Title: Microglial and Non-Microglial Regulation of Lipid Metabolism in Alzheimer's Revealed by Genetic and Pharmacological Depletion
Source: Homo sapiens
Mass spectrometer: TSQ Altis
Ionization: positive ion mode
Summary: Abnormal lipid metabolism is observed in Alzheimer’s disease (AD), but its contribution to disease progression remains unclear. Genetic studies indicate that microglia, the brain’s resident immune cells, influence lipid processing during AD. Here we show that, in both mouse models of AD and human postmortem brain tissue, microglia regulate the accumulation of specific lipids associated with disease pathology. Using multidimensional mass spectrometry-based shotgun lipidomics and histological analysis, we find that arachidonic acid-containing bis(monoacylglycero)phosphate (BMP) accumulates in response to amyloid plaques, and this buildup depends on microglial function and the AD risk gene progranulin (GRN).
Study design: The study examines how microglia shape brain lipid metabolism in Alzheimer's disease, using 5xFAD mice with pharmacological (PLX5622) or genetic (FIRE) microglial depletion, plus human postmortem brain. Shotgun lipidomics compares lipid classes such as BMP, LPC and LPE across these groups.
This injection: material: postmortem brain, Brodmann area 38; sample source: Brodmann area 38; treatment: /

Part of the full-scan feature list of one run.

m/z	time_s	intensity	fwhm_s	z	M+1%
401.2	20	7.3e5	3	1	22
460.2	20	6.4e5	4	1	49
537.3	20	5.0e5	3	-	-
583.4	20	4.6e5	4	1	54
378.2	20	4.1e5	4	-	-
278.1	20	4.1e5	3	-	-
536.3	20	3.7e5	3	-	-
400.6	20	3.5e5	4	-	-
426.1	20	3.2e5	3	-	-
582.6	20	2.9e5	4	-	-
515.3	20	2.6e5	6	-	-
321.1	21	2.2e6	3	-	-
223.0	21	2.0e6	3	1	21
351.1	21	1.6e6	3	1	19
325.1	21	1.2e6	3	-	-
418.2	21	9.8e5	3	1	21
565.3	21	6.9e5	3	1	26
432.2	21	6.7e5	4	-	-
473.3	21	5.6e5	3	-	-
589.5	21	5.2e5	5	-	-
260.0	21	5.0e5	2	-	-
540.4	21	4.5e5	3	-	-
541.2	21	3.9e5	3	1	56
557.3	21	3.8e5	6	1	46
373.1	21	3.1e5	3	-	-
474.2	21	3.0e5	3	-	-
501.2	21	3.0e5	4	-	-
222.1	21	2.6e5	3	-	-
391.1	21	2.2e5	3	-	-
452.2	21	1.9e5	4	-	-
543.2	21	1.6e5	4	-	-
293.2	22	1.1e6	3	1	12
275.1	22	1.0e6	3	-	-
241.0	22	9.7e5	3	-	-
312.2	22	8.4e5	4	-	-
259.1	22	6.8e5	3	-	-
440.2	22	5.0e5	5	-	-
483.4	22	4.9e5	3	1	15
580.4	22	4.8e5	4	1	36
523.3	22	3.9e5	3	-	-
510.2	22	3.6e5	3	-	-
441.2	22	3.5e5	2	-	-
422.4	22	2.8e5	6	-	-
443.2	22	2.7e5	3	-	-
387.2	22	2.6e5	3	-	-
481.3	22	2.5e5	3	-	-
509.5	22	2.1e5	3	-	-
388.1	22	1.5e5	3	-	-
484.1	22	1.4e5	6	-	-
454.4	22	7.3e4	4	-	-
305.1	22	4.8e6	3	1	23
211.0	22	1.4e6	3	-	-
251.1	22	1.3e6	4	-	-
516.3	22	1.2e6	2	-	-
517.3	22	1.0e6	2	1	41
404.3	22	9.9e5	4	-	-
367.1	22	7.0e5	3	-	-
425.2	22	6.1e5	3	-	-
424.3	22	6.0e5	4	-	-
210.0	22	5.2e5	3	-	-
227.0	22	4.7e5	6	-	-
590.3	22	4.3e5	3	-	-
530.4	22	3.4e5	3	1	47
546.4	22	3.4e5	3	-	-
455.2	22	3.2e5	5	-	-
347.1	22	2.6e5	3	-	-
428.2	22	2.4e5	3	-	-
557.5	22	2.3e5	6	-	-
587.1	22	1.2e5	9	-	-
353.1	23	1.6e6	3	1	14
297.1	23	1.0e6	3	-	-
423.2	23	9.9e5	4	-	-
255.1	23	9.4e5	3	-	-
299.1	23	8.8e5	3	1	12
215.1	23	8.5e5	3	-	-
569.3	23	7.3e5	6	1	42
298.3	23	7.1e5	3	-	-
375.1	23	6.9e5	5	-	-
520.3	23	6.8e5	3	1	35
231.1	23	6.1e5	3	-	-
201.1	23	5.8e5	5	-	-
374.2	23	5.6e5	4	-	-
218.1	23	5.3e5	3	-	-
405.2	23	5.1e5	3	1	42
585.4	23	5.0e5	3	-	-
216.0	23	4.2e5	3	-	-
535.4	23	4.1e5	4	-	-
536.2	23	3.7e5	3	-	-
434.2	23	3.4e5	3	-	-
200.2	23	3.4e5	3	-	-
466.2	23	3.0e5	3	-	-
469.3	23	2.7e5	3	1	39
467.1	23	1.5e5	6	-	-
468.4	23	1.3e5	5	-	-
327.1	24	2.6e6	5	1	27
329.1	24	1.3e6	3	1	11
326.3	24	5.7e5	4	-	-
403.3	24	4.4e5	5	-	-
331.1	24	4.4e5	3	-	-
332.2	24	3.5e5	4	-	-
291.1	24	3.1e5	6	1	19
370.2	24	2.6e5	3	-	-
282.1	24	2.6e5	3	-	-
386.2	24	1.7e5	6	-	-
319.1	25	1.3e6	3	1	17
371.2	25	7.2e5	3	-	-
421.2	25	7.1e5	3	1	20
482.2	25	5.0e5	4	1	38
538.4	25	4.9e5	3	1	41
508.3	25	4.8e5	5	-	-
572.3	25	4.4e5	4	-	-
481.3	25	4.0e5	3	-	-
324.1	25	3.7e5	3	-	-
372.1	25	3.0e5	3	-	-
445.2	25	2.9e5	3	-	-
571.7	25	2.9e5	3	-	-
575.3	25	2.3e5	6	-	-
490.3	25	2.2e5	5	-	-
512.9	25	1.9e5	4	-	-
588.9	25	1.8e5	12	-	-
593.6	25	1.2e5	6	-	-
420.3	25	1.1e5	3	-	-
444.6	25	1.0e5	5	-	-
464.2	25	9.0e4	6	-	-
480.3	25	8.4e4	5	-	-
502.7	25	6.4e4	6	-	-
393.2	26	2.6e6	3	1	36
253.0	26	1.7e6	3	-	-
391.1	26	1.5e6	3	-	-
392.0	26	1.3e6	5	-	-
225.0	26	1.1e6	4	1	26
455.2	26	8.5e5	3	1	13
307.1	26	8.3e5	6	-	-
209.1	26	8.1e5	5	-	-
590.4	26	6.4e5	3	-	-
532.3	26	6.2e5	3	1	29
487.2	26	5.4e5	6	1	25
390.1	26	5.2e5	3	-	-
343.1	26	3.4e5	5	-	-
210.0	26	3.4e5	3	-	-
579.4	26	3.3e5	7	-	-
397.2	26	1.3e5	5	-	-
561.8	26	1.2e5	6	-	-
595.1	26	1.2e5	7	-	-
412.1	26	7.8e4	4	-	-
284.0	26	4.0e6	4	-	-
285.1	26	2.2e6	3	1	19
519.3	26	1.0e6	3	1	25
552.3	26	9.2e5	3	-	-
287.1	26	8.6e5	3	-	-
237.0	26	7.4e5	3	-	-
241.0	26	7.4e5	3	-	-
518.4	26	4.8e5	3	-	-
523.3	26	3.9e5	4	-	-
401.0	26	3.6e5	3	1	38
597.3	26	3.2e5	5	-	-
567.6	26	2.9e5	6	-	-
298.2	26	2.8e5	3	-	-
473.3	26	2.7e5	3	-	-
568.1	26	2.7e5	3	-	-
428.2	26	2.6e5	5	-	-
598.3	26	2.4e5	4	-	-
240.2	26	2.4e5	3	-	-
389.1	26	2.2e5	3	-	-
478.2	26	2.2e5	3	-	-
505.2	26	2.1e5	3	-	-
439.3	26	1.7e5	3	-	-
588.1	26	1.3e5	9	-	-
346.1	26	1.1e5	3	-	-
550.1	26	9.7e4	4	-	-
475.3	26	8.8e4	3	-	-
379.3	27	2.2e6	3	-	-
309.1	27	2.1e6	3	1	9
273.1	27	1.7e6	3	1	23
380.2	27	1.2e6	3	-	-
510.3	27	1.0e6	5	1	54
338.0	27	9.4e5	3	-	-
513.3	27	6.6e5	3	1	20
451.2	27	6.2e5	3	1	26
512.3	27	6.0e5	4	-	-
361.2	27	5.5e5	3	-	-
383.2	27	5.0e5	2	-	-
230.1	27	4.9e5	3	-	-
548.3	27	4.1e5	3	-	-
385.2	27	3.8e5	3	-	-
525.3	27	3.6e5	4	-	-
258.1	27	3.4e5	3	-	-
308.2	27	3.4e5	3	-	-
322.1	27	2.3e5	3	-	-
558.8	27	7.1e4	3	-	-
365.1	28	1.5e7	5	1	23
206.0	28	1.4e6	3	-	-
341.1	28	1.1e6	3	1	9
418.2	28	1.1e6	3	1	21
340.2	28	1.0e6	3	-	-
363.3	28	9.0e5	3	1	36
207.0	28	7.4e5	3	-	-
368.3	28	7.1e5	3	-	-
459.2	28	6.0e5	3	-	-
224.0	28	5.8e5	4	-	-
